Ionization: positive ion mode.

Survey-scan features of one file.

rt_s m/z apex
635 625.390 4.5e4
635 405.261 4.3e4
635 158.965 2.9e4
635 881.752 1.9e4
635 588.533 1.8e4
635 361.235 1.6e4
635 103.956 9.3e5
635 226.952 5.5e4
635 669.418 2.4e4
635 106.059 1.9e4
635 165.112 1.9e4
636 725.555 3.5e5
636 850.552 2.9e5
636 848.541 2.7e5
636 876.568 2.1e5
636 247.167 1.1e5
636 878.582 8.4e4
636 874.553 8.3e4
636 900.568 6.2e4
636 825.555 3.2e4
636 828.549 2.9e4
636 782.565 1.7e6
636 780.551 1.3e6
636 808.582 1.1e6
636 806.564 5.4e5
636 832.578 3.4e5
636 804.549 2.1e5
636 756.549 8.9e4
636 230.141 6.5e4
636 794.593 6.2e4
636 782.851 5.7e4
636 349.184 5.2e4
636 830.564 4.3e4
636 261.130 3.1e4
636 797.521 2.9e4
636 764.552 2.8e4
636 432.167 2.7e4
636 305.158 2.6e4
636 755.543 2.6e4
636 816.585 2.2e4
636 393.209 1.8e4
636 858.590 1.8e4
636 437.235 1.7e4
636 823.537 1.7e4
636 723.492 1.6e4
636 784.581 9.4e5
636 810.596 8.1e5
636 214.918 2.2e5
636 760.863 7.9e4
636 494.811 7.6e4
636 758.849 7.0e4
636 753.578 5.9e4
636 239.966 4.7e4
636 836.613 3.7e4
636 786.886 3.5e4
636 273.917 3.4e4
636 344.877 3.3e4
636 309.088 2.6e4
636 198.940 2.4e4
636 791.559 2.0e4
636 770.574 1.9e4
636 492.813 1.8e4
636 842.521 1.8e4
636 778.555 1.7e4
636 453.785 1.7e4
636 257.939 1.6e4
636 760.580 2.1e6
636 758.569 2.0e6
636 786.600 1.7e6
636 788.613 5.8e5
636 703.572 4.6e5
636 731.604 1.7e5
636 478.330 1.6e5
636 746.600 1.6e5
636 734.566 1.5e5
636 399.768 1.4e5
636 398.762 1.4e5
636 412.776 1.1e5
636 732.553 9.4e4
636 724.524 8.5e4
636 371.264 7.6e4
636 506.359 7.1e4
636 772.614 6.9e4
636 750.541 6.8e4
636 411.770 6.1e4
636 752.556 5.4e4
636 766.570 4.8e4
636 728.556 4.7e4
636 504.344 4.6e4
636 413.784 4.2e4
636 742.568 4.2e4
636 702.541 3.7e4
636 319.195 3.6e4
636 184.072 3.6e4
636 627.534 3.6e4
636 424.776 3.4e4
636 385.279 3.4e4
636 426.318 3.0e4
636 410.761 2.9e4
636 720.590 2.8e4
636 403.754 2.5e4
636 603.534 2.2e4
636 689.559 1.9e4
636 463.742 1.9e4
636 706.535 1.9e4
636 716.520 1.8e4
636 464.747 1.8e4
636 381.742 1.8e4
636 575.503 1.7e4
636 490.814 1.7e4
637 139.987 3.5e5
637 813.681 1.3e5
637 369.350 3.0e4
637 100.957 2.3e4
637 392.815 2.0e4
637 143.980 1.7e4
637 289.891 1.6e4
637 299.890 1.6e4
637 230.889 9.3e4
637 98.962 6.3e4
637 247.891 2.9e4
637 407.756 1.8e4
638 137.987 1.9e5
638 163.990 5.0e4
638 303.884 1.6e4
638 165.984 4.1e4
638 90.507 2.6e4
638 124.957 2.1e4
638 96.962 1.1e5
638 172.957 9.4e4
638 97.968 5.1e4
638 131.930 4.9e4
638 174.954 3.6e4
638 138.994 2.9e4
638 241.884 2.5e4
638 277.860 2.5e4
638 261.891 1.6e4
639 169.977 7.1e4
639 142.976 2.1e4
639 246.864 1.9e4
639 128.951 4.0e5
639 258.887 5.2e4
639 111.983 3.4e4
639 68.993 2.1e4
639 89.507 1.1e5
639 275.888 2.0e4
639 98.513 1.6e4
641 158.961 5.9e4
641 112.956 1.8e4
641 130.967 2.2e5
641 219.899 2.9e4
641 115.978 1.9e4
642 260.925 2.4e4
642 230.893 8.7e4
642 276.895 3.3e4
642 171.992 2.1e4
642 208.943 1.7e4
642 271.916 1.1e5
642 347.817 3.3e4
642 248.900 2.0e4
643 125.987 1.6e5
643 287.891 1.3e5
643 167.012 1.6e4
643 111.977 2.7e4
644 113.964 7.7e5
644 259.892 3.7e4
644 246.864 2.2e4
644 259.895 3.7e4
645 141.960 2.5e5
646 154.992 1.6e5
648 182.985 4.7e4
654 200.995 2.3e4
660 214.919 8.2e5
660 84.961 7.3e5
660 474.837 1.9e5
660 344.878 1.5e5
660 232.930 8.8e4
660 298.044 6.4e4
660 316.054 2.4e4
660 88.953 1.7e4
666 236.070 1.7e4
668 236.073 1.8e4
680 236.070 2.6e4
684 273.951 2.2e4
690 84.960 7.9e5
690 214.919 7.7e5
690 474.837 1.6e5
690 344.878 1.4e5
690 298.044 8.5e4
690 238.886 8.1e4
690 316.054 3.0e4
690 88.954 2.0e4
690 77.039 1.7e4
708 236.070 3.2e4
714 158.028 2.4e4
716 236.073 3.1e4
718 128.019 2.8e4
